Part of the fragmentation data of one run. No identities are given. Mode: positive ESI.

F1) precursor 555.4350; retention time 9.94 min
m/z 89.063   74; 90.977   70; 109.093   64; 195.994   80; 226.821   74; 239.142   68; 265.278   64; 273.178   125; 278.289   117; 298.101   61; 327.224   281; 429.292   72; 526.992   66; 552.356   64; 553.311   133; 553.353   473; 553.848   301; 555.438   1000.

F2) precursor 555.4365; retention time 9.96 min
m/z 87.046   105; 123.043   52; 133.082   44; 203.130   45; 273.180   188; 278.285   44; 327.227   323; 328.234   63; 330.200   57; 498.319   48; 534.537   43; 552.633   67; 553.264   92; 553.351   305; 553.406   42; 553.536   52; 553.847   109; 555.435   1000.

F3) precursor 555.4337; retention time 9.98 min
m/z 137.057   37; 138.110   34; 203.125   58; 205.111   29; 225.125   34; 273.179   368; 274.182   90; 279.287   36; 299.195   50; 327.228   711; 328.236   115; 534.528   44; 552.291   30; 552.630   36; 553.310   52; 553.350   124; 553.860   105; 555.437   1000.

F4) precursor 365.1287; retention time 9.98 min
m/z 90.978   1000; 91.981   400; 146.984   325; 158.962   700; 193.076   337; 194.090   525; 225.075   313; 226.952   812; 233.122   337; 239.171   300; 241.110   325; 252.874   325; 262.113   363; 295.888   487; 302.975   337; 347.190   350; 349.195   350; 363.217   750.

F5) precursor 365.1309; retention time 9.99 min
m/z 99.044   32; 153.059   57; 158.966   60; 193.090   39; 195.098   27; 214.058   26; 226.949   78; 233.119   28; 234.095   31; 254.148   33; 293.131   35; 295.894   50; 296.988   26; 303.159   51; 349.207   36; 363.200   82; 363.285   27; 365.135   1000.

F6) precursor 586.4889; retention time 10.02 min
m/z 157.122   45; 195.096   48; 233.180   52; 264.260   48; 281.151   57; 300.196   65; 411.172   58; 519.455   70; 535.854   58; 545.534   53; 555.292   57; 582.882   58; 583.324   50; 583.381   185; 583.451   95; 583.904   195; 584.544   48; 586.490   1000.

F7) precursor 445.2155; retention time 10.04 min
m/z 98.073   66; 137.055   48; 139.077   46; 179.067   68; 193.123   57; 264.969   53; 315.088   77; 333.106   48; 339.147   49; 352.680   58; 359.265   60; 389.171   133; 399.235   172; 440.723   49; 442.335   58; 442.389   53; 443.228   88; 443.330   1000.

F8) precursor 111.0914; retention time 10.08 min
m/z 82.065   41; 111.092   1000.

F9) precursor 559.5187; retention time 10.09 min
m/z 90.977   65; 111.080   56; 235.965   46; 280.863   46; 290.939   46; 292.982   49; 368.952   57; 420.894   62; 485.108   54; 515.327   70; 516.323   94; 556.424   46; 557.291   81; 557.321   60; 557.359   94; 557.452   81; 557.825   48; 559.518   1000.

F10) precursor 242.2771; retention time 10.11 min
m/z 85.102   381; 87.975   651; 89.972   429; 90.970   397; 90.984   572; 124.093   270; 125.081   476; 161.083   270; 183.085   270; 195.101   397; 195.969   1000; 199.084   365; 201.123   524; 213.984   429.

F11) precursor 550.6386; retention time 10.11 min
m/z 87.045   641; 101.071   744; 103.016   564; 111.045   692; 126.079   821; 177.113   667; 218.922   615; 233.160   1000; 235.142   564; 296.305   667; 307.110   590; 333.242   641; 338.106   641; 345.222   795; 347.146   692; 395.434   692; 461.310   692; 547.339   897.

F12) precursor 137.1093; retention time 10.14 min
m/z 96.082   50; 137.109   1000.

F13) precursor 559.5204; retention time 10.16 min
m/z 83.083   59; 87.044   51; 117.097   41; 133.085   36; 140.038   44; 166.064   40; 206.125   44; 263.246   48; 267.093   36; 273.091   39; 345.222   40; 346.991   36; 397.252   39; 515.316   58; 516.337   36; 557.391   75; 557.454   49; 559.516   1000.

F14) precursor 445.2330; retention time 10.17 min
m/z 87.977   33; 90.977   66; 96.050   42; 158.967   37; 171.019   33; 177.034   32; 216.923   38; 217.043   38; 316.092   56; 317.141   36; 347.217   34; 375.010   36; 389.165   61; 429.185   34; 442.116   37; 443.251   79; 443.335   429; 445.239   1000.

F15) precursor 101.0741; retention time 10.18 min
m/z 83.086   23; 101.071   1000.

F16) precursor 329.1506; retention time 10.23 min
m/z 90.976   1000; 101.069   440; 105.000   533; 124.087   533; 137.055   360; 139.073   307; 155.081   360; 155.101   307; 165.122   480; 174.941   320; 240.267   373; 247.092   373; 248.038   360; 255.130   347; 256.122   320; 283.154   293; 311.012   307; 327.172   440.

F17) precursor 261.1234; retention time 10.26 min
m/z 90.979   842; 126.034   421; 130.976   868; 203.146   763; 214.017   684; 215.994   605; 220.070   421; 243.123   973; 246.142   447; 259.285   1000.

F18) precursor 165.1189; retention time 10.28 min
m/z 82.932   64; 83.058   47; 84.049   103; 108.006   49; 108.070   44; 124.087   1000; 124.150   79; 125.070   143; 126.068   58; 147.092   64; 148.088   134.

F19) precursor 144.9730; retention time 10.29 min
m/z 121.966   1000; 123.965   67; 131.962   107.

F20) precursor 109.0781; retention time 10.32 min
m/z 108.081   101; 109.076   1000.

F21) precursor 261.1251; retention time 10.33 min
m/z 90.976   803; 99.977   421; 110.096   276; 126.026   1000; 148.012   355; 174.124   250; 191.902   342; 194.037   316; 201.069   316; 204.151   329; 205.127   250; 214.014   224; 219.988   237.

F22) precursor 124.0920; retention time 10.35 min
m/z 83.061   1000.

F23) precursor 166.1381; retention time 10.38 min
m/z 84.043   163; 124.087   1000; 125.078   75; 125.087   75; 148.087   80; 166.139   59.

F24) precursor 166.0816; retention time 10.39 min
m/z 84.045   70; 124.086   1000; 125.068   54; 125.087   178; 126.072   43; 148.085   69.

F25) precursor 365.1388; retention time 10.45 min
m/z 87.039   19; 90.978   50; 158.963   101; 164.079   32; 179.108   16; 193.180   19; 226.953   74; 231.101   17; 237.000   16; 243.112   43; 284.962   18; 298.968   16; 306.188   20; 319.067   16; 347.203   25; 363.174   71; 363.216   31; 365.137   1000.

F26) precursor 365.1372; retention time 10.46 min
m/z 87.977   15; 90.976   105; 158.962   65; 162.998   29; 170.019   15; 171.120   14; 177.090   15; 185.142   15; 221.114   13; 226.953   61; 232.065   15; 243.100   27; 281.309   16; 298.274   16; 325.210   16; 326.116   16; 363.252   22; 365.136   1000.

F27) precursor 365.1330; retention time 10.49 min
m/z 90.978   106; 92.981   17; 126.030   21; 158.964   42; 162.995   29; 169.050   19; 169.088   21; 181.083   50; 226.957   95; 227.952   21; 231.061   23; 267.150   17; 281.125   24; 305.203   20; 349.212   26; 363.144   52; 363.180   62; 365.137   1000.

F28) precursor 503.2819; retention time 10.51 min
m/z 82.943   52; 87.970   50; 104.989   67; 162.998   78; 195.979   107; 225.922   72; 226.956   109; 233.018   50; 234.022   52; 273.064   54; 292.233   52; 429.286   72; 457.270   80; 459.309   57; 476.097   52; 501.267   172; 501.343   330; 503.282   1000.

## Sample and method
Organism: Homo sapiens
Acquired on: impact
Material: feces
Extract: ethanol-water (9:1)
Clinical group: healthy
Method: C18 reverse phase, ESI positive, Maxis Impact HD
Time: day 2
Dataset: Malawi Legume Study
Repository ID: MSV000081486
